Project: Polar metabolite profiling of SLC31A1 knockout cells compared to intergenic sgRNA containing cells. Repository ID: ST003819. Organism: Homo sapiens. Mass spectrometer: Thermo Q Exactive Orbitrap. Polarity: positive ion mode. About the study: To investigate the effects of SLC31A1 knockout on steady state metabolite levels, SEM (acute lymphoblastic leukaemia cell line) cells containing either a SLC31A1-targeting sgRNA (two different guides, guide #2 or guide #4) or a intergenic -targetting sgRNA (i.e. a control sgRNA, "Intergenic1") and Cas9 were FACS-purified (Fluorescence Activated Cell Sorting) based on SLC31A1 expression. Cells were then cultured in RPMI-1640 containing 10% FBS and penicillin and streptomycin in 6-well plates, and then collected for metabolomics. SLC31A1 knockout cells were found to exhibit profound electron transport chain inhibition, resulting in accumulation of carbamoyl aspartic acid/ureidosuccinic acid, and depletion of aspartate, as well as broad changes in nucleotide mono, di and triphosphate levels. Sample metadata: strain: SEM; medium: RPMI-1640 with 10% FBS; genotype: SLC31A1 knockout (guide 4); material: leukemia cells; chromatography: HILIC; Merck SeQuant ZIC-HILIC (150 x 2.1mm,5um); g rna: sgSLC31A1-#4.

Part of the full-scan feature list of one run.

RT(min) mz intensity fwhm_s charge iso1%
9.64 258.061 6.8e5 14 - -
9.64 370.145 6.8e5 9 - -
9.64 279.118 6.5e5 13 - -
9.64 327.071 6.3e5 21 - -
9.64 221.077 5.3e5 18 - -
9.64 194.045 5.2e5 8 - -
9.64 222.037 4.9e5 8 - -
9.64 212.105 3.5e5 9 - -
9.64 155.045 3.2e5 20 - -
9.64 425.044 3.0e5 9 - -
9.64 129.139 2.7e5 32 - -
9.66 185.056 9.9e5 12 - -
9.66 127.039 6.5e5 14 - -
9.66 196.060 5.8e5 12 - -
9.66 358.076 3.0e5 15 - -
9.66 269.076 2.5e5 29 - -
9.66 419.058 2.3e5 8 - -
9.68 380.118 7.8e5 27 - -
9.68 138.076 2.8e5 22 - -
9.68 312.080 2.6e5 9 - -
9.68 163.073 2.6e5 17 - -
9.70 146.081 6.5e5 24 - -
9.70 391.173 6.3e5 12 - -
9.70 274.055 5.0e5 26 - -
9.70 162.131 3.2e5 10 - -
9.70 405.100 2.9e5 14 - -
9.70 224.076 2.5e5 6 - -
9.70 119.082 2.5e5 43 - -
9.72 150.076 1.7e6 10 - -
9.72 191.102 8.7e5 15 - -
9.72 115.039 8.6e5 13 - -
9.72 246.108 8.3e5 12 - -
9.72 298.097 7.4e5 7 - -
9.72 88.039 6.8e5 15 - -
9.72 235.100 2.6e5 9 - -
9.72 224.055 2.6e5 20 - -
9.72 326.108 2.4e5 7 - -
9.74 330.129 1.1e6 8 - -
9.74 234.051 4.1e5 8 - -
9.74 230.113 2.8e5 41 - -
